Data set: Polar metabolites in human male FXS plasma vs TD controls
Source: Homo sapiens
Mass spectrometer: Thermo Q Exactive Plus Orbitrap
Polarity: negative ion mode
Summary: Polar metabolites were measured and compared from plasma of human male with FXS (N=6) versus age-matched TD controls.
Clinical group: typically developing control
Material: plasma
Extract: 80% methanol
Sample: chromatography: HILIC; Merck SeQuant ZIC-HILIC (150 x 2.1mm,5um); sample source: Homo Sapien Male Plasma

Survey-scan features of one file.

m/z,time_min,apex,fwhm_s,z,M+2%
166.017,4.68,7.5e5,19,1,-
130.050,4.68,4.6e5,23,-,-
171.077,4.68,3.9e5,23,-,-
163.039,4.68,2.0e5,16,-,-
203.067,4.68,1.8e5,21,-,-
113.047,4.68,1.7e5,13,-,-
140.045,4.68,1.6e5,14,-,-
97.003,4.68,1.4e5,11,-,-
140.071,4.68,1.2e5,76,-,-
164.065,4.68,8.8e4,9,-,-
105.018,4.68,7.3e4,21,-,-
220.084,4.68,6.6e4,4,-,-
121.028,4.70,6.5e5,23,-,-
355.016,4.70,2.2e5,16,1,-
130.013,4.70,1.3e5,20,-,-
146.045,4.70,7.6e4,13,-,-
327.024,4.70,7.3e4,11,-,-
209.056,4.73,1.7e5,23,-,-
167.034,4.73,1.1e5,17,-,-
173.092,4.73,8.1e4,17,-,-
119.049,4.73,7.1e4,13,-,-
120.011,4.73,7.1e4,11,-,-
148.050,4.75,8.0e5,4,-,-
115.014,4.75,1.4e5,6,-,-
181.061,4.75,7.4e4,11,-,-
149.993,4.75,7.1e4,21,-,-
193.090,4.75,6.6e4,14,-,-
196.028,4.78,2.8e5,17,-,-
144.066,4.78,1.6e5,33,-,-
306.058,4.78,1.3e5,14,-,-
137.023,4.78,8.8e4,44,-,-
204.064,4.78,8.6e4,11,-,-
117.927,4.78,6.6e4,14,-,-
425.121,4.78,2.1e5,12,-,-
244.066,4.80,1.1e5,13,-,-
381.007,4.80,7.7e4,19,-,-
144.029,4.80,6.7e4,11,-,-
279.039,4.80,4.1e5,16,-,-
408.142,4.80,4.1e5,10,1,-
281.036,4.80,1.3e5,16,1,-
555.239,4.80,7.3e4,19,1,-
170.091,4.82,6.6e5,14,-,-
147.044,4.82,4.8e5,14,-,-
123.044,4.82,2.6e5,30,-,-
351.133,4.82,2.2e5,14,-,-
110.043,4.82,1.7e5,20,-,-
126.055,4.82,1.1e5,23,-,-
180.077,4.82,9.4e4,6,-,-
123.030,4.82,8.7e4,11,-,-
326.125,4.82,8.3e4,16,-,-
215.056,4.82,7.5e4,13,-,-
92.032,4.82,7.2e4,6,-,-
340.033,4.82,6.7e4,16,-,-
283.119,4.83,7.8e4,26,-,-
569.255,4.83,6.6e4,16,-,-
192.066,4.85,8.3e4,17,-,-
154.086,4.85,7.1e4,20,-,-
281.055,4.85,9.6e4,15,-,-
416.015,4.85,7.7e4,16,-,-
245.078,4.87,4.7e5,15,1,7
410.157,4.87,1.1e5,12,-,-
344.057,4.87,6.8e4,14,-,-
142.050,4.90,3.1e5,30,-,-
93.045,4.90,7.2e4,10,-,-
120.065,4.94,4.2e5,30,-,-
263.023,4.94,1.9e5,13,1,-
100.984,4.94,8.6e4,9,-,-
170.996,4.97,5.6e5,131,-,-
137.023,4.97,9.7e4,21,-,-
139.003,4.97,7.9e4,29,-,-
174.041,4.97,7.6e4,9,-,-
193.090,4.97,6.5e4,7,-,-
212.074,4.99,1.7e5,320,-,-
174.961,4.99,1.2e5,23,-,-
197.045,4.99,1.1e5,19,-,-
136.990,4.99,9.5e4,40,-,-
198.113,4.99,9.3e4,14,-,-
105.018,4.99,8.8e4,10,-,-
247.108,4.99,7.8e4,16,2,-
208.934,5.01,3.3e5,26,-,-
139.006,5.01,2.3e5,37,-,-
210.931,5.01,1.6e5,23,-,-
165.018,5.01,7.0e4,9,-,-
172.097,5.01,6.7e4,10,-,-
495.224,5.02,1.9e5,23,1,6
135.030,5.04,4.8e5,22,-,-
76.003,5.04,4.6e5,6,-,-
94.003,5.04,4.0e5,6,-,-
233.924,5.04,3.0e5,19,-,-
174.066,5.04,2.5e5,19,-,-
234.921,5.04,1.9e5,20,-,-
151.062,5.04,1.7e5,17,-,-
115.050,5.04,1.5e5,21,-,-
169.051,5.04,1.4e5,20,-,-
292.140,5.04,1.2e5,17,-,-
213.078,5.04,1.2e5,21,-,-
172.070,5.04,1.1e5,21,-,-
180.077,5.04,1.0e5,10,-,-
121.003,5.04,9.9e4,44,-,-
254.116,5.04,9.2e4,3,-,-
231.099,5.04,8.2e4,26,-,-
125.071,5.04,7.6e4,7,-,-
192.087,5.06,8.2e5,66,-,-
258.044,5.06,2.4e5,14,1,-
286.912,5.06,2.1e5,17,-,-
211.047,5.06,7.4e4,19,-,-
312.899,5.06,7.4e4,19,-,-
149.994,5.06,7.1e4,16,-,-
91.039,5.09,1.5e5,20,-,-
311.902,5.09,1.0e5,19,-,-
134.972,5.09,9.2e4,44,-,-
194.939,5.11,2.6e5,46,-,-
156.943,5.11,2.4e5,24,-,-
89.021,5.11,2.2e5,16,-,-
292.892,5.11,7.9e5,18,-,-
174.954,5.13,5.6e5,24,-,-
96.976,5.13,5.4e5,27,-,-
310.902,5.13,5.2e5,17,-,-
155.946,5.13,3.7e5,21,-,-
270.976,5.13,2.7e5,9,-,-
89.026,5.13,2.3e5,13,-,-
293.891,5.13,1.7e5,17,-,-
288.986,5.13,1.6e5,9,-,-
370.869,5.13,1.5e5,16,-,-
146.045,5.13,1.5e5,16,-,-
253.120,5.13,9.8e4,13,-,-
288.909,5.13,9.4e4,16,-,-
193.090,5.13,7.9e4,7,-,-
269.979,5.13,7.9e4,10,-,-
105.018,5.13,7.0e4,27,-,-
103.998,5.13,6.8e4,9,-,-
294.888,5.14,1.1e5,16,-,-
133.013,5.16,7.2e5,70,-,-
120.065,5.16,4.0e5,6,-,-
187.041,5.16,3.1e5,10,-,-
122.975,5.16,2.5e5,75,-,-
89.050,5.16,1.0e5,14,-,-
208.976,5.16,8.1e4,17,-,-
194.045,5.16,8.1e4,17,-,-
221.012,5.16,7.9e4,7,-,-
186.045,5.16,7.9e4,11,-,-
207.077,5.18,1.3e5,11,-,-
98.035,5.18,1.1e5,9,-,-
201.089,5.18,9.1e4,32,-,-
94.040,5.18,7.7e4,20,-,-
139.014,5.18,7.1e4,6,-,-
146.060,5.18,6.7e4,13,-,-
244.120,5.18,6.5e4,7,-,-
267.066,5.18,6.4e4,77,-,-
226.109,5.21,8.3e4,54,-,-
100.984,5.21,8.0e4,14,-,-
249.089,5.21,7.8e4,39,-,-
220.084,5.21,7.2e4,4,-,-
107.049,5.21,6.9e4,7,-,-
165.066,5.23,7.2e4,17,-,-
111.044,5.23,6.8e4,11,-,-
154.086,5.23,6.6e4,26,-,-
267.110,5.25,1.5e5,27,-,-
144.045,5.25,1.3e5,24,-,-
190.050,5.25,1.3e5,14,-,-
283.164,5.25,8.1e4,17,1,-
96.055,5.28,2.5e5,27,-,-
107.036,5.28,1.8e5,9,-,-
97.003,5.28,1.1e5,17,-,-
315.928,5.28,8.7e4,17,-,-
137.071,5.28,8.3e4,24,-,-
95.060,5.28,7.9e4,37,-,-
197.083,5.28,7.8e4,19,-,-
215.093,5.28,7.7e4,13,-,-
207.088,5.28,7.2e4,10,-,-
204.981,5.28,6.8e4,17,-,-
235.953,5.30,7.1e5,17,-,-
143.070,5.30,1.6e5,24,-,-
314.931,5.30,1.1e5,22,1,-
215.064,5.30,9.8e4,11,-,-
103.014,5.30,9.4e4,13,-,-
404.105,5.30,8.3e4,14,-,-
236.953,5.30,7.9e4,14,-,-
209.949,5.33,1.9e5,7,-,-
151.061,5.33,1.4e5,26,-,-
170.046,5.33,1.1e5,27,-,-
244.032,5.33,1.1e5,9,-,-
123.901,5.33,7.7e4,44,-,-
174.041,5.33,7.3e4,9,-,-
313.931,5.35,7.6e5,20,-,-
121.040,5.35,7.3e5,181,-,-
107.024,5.35,6.6e5,27,-,-
183.067,5.35,2.4e5,31,-,-
162.078,5.35,2.0e5,27,-,-
110.043,5.35,1.7e5,26,-,-
169.051,5.35,1.5e5,26,-,-
205.072,5.35,1.5e5,99,-,-
155.035,5.35,1.4e5,20,-,-
158.035,5.35,1.4e5,19,-,-
115.029,5.35,1.2e5,10,-,-
176.082,5.35,1.2e5,16,-,-
172.051,5.35,9.9e4,32,-,-
217.073,5.35,9.9e4,17,-,-
149.054,5.35,9.7e4,24,-,-
119.043,5.35,9.4e4,23,-,-
180.077,5.35,9.0e4,30,-,-
219.088,5.35,8.9e4,27,-,-
158.054,5.35,8.8e4,24,-,-
190.061,5.35,8.3e4,16,-,-
218.104,5.35,8.2e4,36,-,-
144.019,5.35,8.1e4,17,-,-
195.067,5.35,8.1e4,17,-,-
187.073,5.35,7.7e4,24,-,-
241.120,5.35,6.5e4,6,-,-
135.038,5.35,6.4e4,9,-,-
391.909,5.37,1.5e5,20,-,-
203.057,5.37,1.2e5,26,-,-
215.057,5.37,7.2e4,20,-,-
122.054,5.40,7.4e4,24,-,-
237.950,5.40,6.5e4,9,-,-
182.039,5.42,3.1e5,19,-,-
363.081,5.45,8.4e4,13,1,-
100.984,5.45,8.4e4,9,-,-
122.071,5.49,2.2e5,23,-,-
89.036,5.49,8.1e4,46,-,-
151.070,5.49,7.3e4,9,-,-
231.088,5.49,6.9e4,7,-,-
135.019,5.52,1.6e5,27,-,-
142.040,5.52,1.4e5,27,-,-
162.030,5.52,1.3e5,26,-,-
172.070,5.52,1.1e5,24,-,-
141.030,5.52,7.7e4,7,-,-
196.072,5.52,7.5e4,17,-,-
213.012,5.52,7.1e4,10,-,-
108.019,5.54,6.8e5,21,-,-
116.034,5.54,4.2e5,21,-,-
76.003,5.54,3.7e5,7,-,-
190.073,5.54,3.5e5,27,-,-
152.045,5.54,3.0e5,27,-,-
94.003,5.54,2.9e5,9,-,-
166.061,5.54,2.6e5,34,-,-
122.024,5.54,1.8e5,390,-,-
97.003,5.54,1.7e5,7,-,-
108.032,5.54,1.4e5,20,-,-
176.082,5.54,1.4e5,7,-,-
104.024,5.54,1.3e5,20,-,-
165.041,5.54,1.3e5,30,-,-
149.035,5.54,1.3e5,30,-,-
201.089,5.54,1.2e5,14,-,-
212.057,5.54,1.1e5,19,-,-
117.045,5.54,1.0e5,26,-,-
155.045,5.54,1.0e5,7,-,-
185.100,5.54,1.0e5,16,-,-
126.027,5.54,9.9e4,24,-,-
180.028,5.54,9.4e4,14,-,-
217.072,5.54,9.4e4,14,-,-
189.041,5.54,9.2e4,20,-,-
174.041,5.54,8.9e4,6,-,-
190.061,5.54,8.6e4,16,-,-
147.055,5.54,8.3e4,26,-,-
213.113,5.54,8.0e4,11,-,-
175.025,5.54,7.6e4,11,-,-
128.028,5.54,7.6e4,11,-,-
135.038,5.54,7.1e4,9,-,-
93.045,5.54,6.9e4,6,-,-
152.009,5.54,6.5e4,7,-,-
279.060,5.56,1.2e5,11,-,-
139.003,5.56,8.3e4,21,-,-
411.057,5.56,7.0e4,14,-,-
184.097,5.59,8.3e5,17,-,-
155.009,5.59,3.2e5,13,-,-
361.968,5.59,1.3e5,16,1,-
74.992,5.59,6.6e4,7,-,-
149.044,5.61,7.3e5,14,-,-
379.978,5.61,4.0e5,13,1,11
304.053,5.61,3.2e5,14,1,9
303.000,5.61,1.7e5,14,-,-
150.016,5.61,1.2e5,11,-,-
303.997,5.61,1.2e5,13,-,-
94.976,5.61,1.2e5,20,-,-
133.051,5.64,6.1e5,7,-,-
100.003,5.64,8.7e4,9,-,-
130.081,5.64,7.7e4,6,-,-
201.113,5.64,7.7e4,20,-,-
131.035,5.66,7.0e5,7,-,-
115.050,5.66,7.5e4,10,-,-
220.101,5.66,7.3e4,19,-,-
156.066,5.66,7.0e4,24,-,-
96.044,5.66,6.9e4,24,-,-
169.097,5.68,5.5e5,27,-,-
137.103,5.68,5.4e5,17,-,-
140.985,5.68,1.7e5,14,-,-
170.081,5.68,1.0e5,30,-,-
238.095,5.68,8.3e4,17,-,-
193.017,5.68,7.3e4,9,-,-
116.070,5.71,8.2e5,16,-,-
100.984,5.71,1.1e5,14,-,-
343.064,5.71,9.0e4,19,-,-
197.093,5.71,8.5e4,21,-,-
267.066,5.71,8.1e4,100,-,-
245.078,5.71,6.5e4,16,-,-
178.071,5.73,2.1e5,17,-,-
150.038,5.73,1.8e5,13,-,-
165.077,5.73,1.7e5,53,-,-
147.029,5.73,1.6e5,18,-,-
136.990,5.73,1.0e5,104,-,-
238.128,5.73,1.4e5,94,-,-
154.057,5.75,4.8e5,14,-,-
320.162,5.75,9.1e4,11,-,-
99.044,5.75,8.5e4,103,-,-
411.090,5.75,7.7e4,33,1,-
191.019,5.75,7.6e4,7,-,-
381.076,5.75,6.5e4,16,-,-
131.035,5.78,7.6e5,9,-,-
116.049,5.78,2.2e5,16,-,-
328.023,5.78,1.1e5,14,-,-
151.039,5.78,1.1e5,23,-,-
310.097,5.78,1.0e5,11,-,-
137.023,5.78,9.0e4,64,-,-
124.006,5.78,8.5e4,23,-,-
399.986,5.78,7.2e4,14,-,-
366.053,5.78,7.1e4,27,-,-
170.046,5.78,6.5e4,6,-,-
158.060,5.80,2.2e5,23,-,-
185.056,5.80,1.1e5,16,-,-
142.065,5.80,7.9e4,10,-,-
117.927,5.80,6.5e4,6,-,-
225.064,5.82,3.5e5,17,-,-
187.072,5.82,2.5e5,13,-,-
317.996,5.82,1.3e5,10,-,-
159.077,5.82,1.1e5,14,-,-
429.155,5.83,2.6e5,13,1,-
437.015,5.83,8.9e4,14,1,14
455.026,5.85,8.6e4,13,-,-
414.171,5.85,1.6e5,18,-,-
76.003,5.87,2.0e5,11,-,-
395.973,5.87,1.1e5,11,1,-
141.066,5.87,9.2e4,26,-,-
145.033,5.87,8.3e4,14,-,-
168.049,5.87,7.1e4,14,-,-
249.007,5.88,1.0e5,13,-,-
194.905,5.90,4.6e5,104,-,-
94.003,5.90,2.7e5,13,-,-
94.976,5.90,1.4e5,11,-,-
140.045,5.90,1.2e5,28,-,-
132.029,5.90,1.1e5,14,-,-
95.012,5.90,9.0e4,11,-,-
165.041,5.90,8.6e4,14,-,-
115.050,5.90,8.4e4,9,-,-
126.995,5.90,8.3e4,11,-,-
150.041,5.90,8.0e4,10,-,-
243.992,5.90,1.0e5,13,-,-
138.066,5.92,2.7e5,11,-,-
132.019,5.92,1.6e5,20,-,-
155.035,5.92,1.3e5,6,-,-
176.082,5.92,1.2e5,20,-,-
188.093,5.92,1.2e5,27,-,-
104.024,5.92,1.1e5,6,-,-
79.029,5.92,1.1e5,14,-,-
170.046,5.92,9.7e4,10,-,-
182.046,5.92,9.7e4,9,-,-
84.044,5.92,9.4e4,19,-,-
121.003,5.92,8.5e4,14,-,-
195.905,5.92,8.3e4,10,-,-
238.084,5.92,7.0e4,6,-,-
89.036,5.92,7.0e4,21,-,-
137.035,5.94,6.1e5,23,-,-
116.927,5.94,4.1e5,103,-,-
116.034,5.94,3.0e5,17,-,-
79.956,5.94,3.0e5,17,-,-
130.050,5.94,2.2e5,17,-,-
151.061,5.94,1.2e5,16,-,-
137.046,5.94,1.1e5,10,-,-
96.044,5.94,9.4e4,11,-,-
272.883,5.94,8.6e4,84,-,-
298.957,5.94,8.3e4,6,-,-
320.011,5.94,7.6e4,9,-,-
265.057,5.94,7.3e4,18,-,-
376.934,5.95,1.7e5,11,1,28
93.044,5.97,2.3e5,20,-,-
98.035,5.97,1.5e5,16,-,-
125.990,5.97,1.1e5,10,-,-
110.060,5.97,7.7e4,11,-,-
78.973,5.97,7.1e4,7,-,-
152.034,5.97,7.0e4,11,-,-
187.097,5.97,6.9e4,14,-,-
134.027,5.99,2.2e5,16,-,-
154.050,5.99,2.1e5,19,-,-
167.034,5.99,1.6e5,16,-,-
172.950,5.99,9.2e4,9,-,-
105.018,5.99,8.4e4,30,-,-
122.054,5.99,7.6e4,7,-,-
180.077,5.99,7.3e4,23,-,-
136.039,6.01,5.0e5,16,-,-
216.099,6.01,1.2e5,10,-,-
307.994,6.01,8.7e4,10,-,-
156.951,6.01,8.0e4,13,-,-
138.055,6.01,6.6e4,11,-,-
278.125,6.02,2.0e5,16,-,-
96.976,6.04,7.6e5,37,-,-
94.976,6.04,1.7e5,7,-,-
158.081,6.04,1.1e5,17,-,-
203.067,6.04,1.0e5,16,-,-
181.050,6.04,8.5e4,17,-,-
169.051,6.06,1.3e5,16,-,-
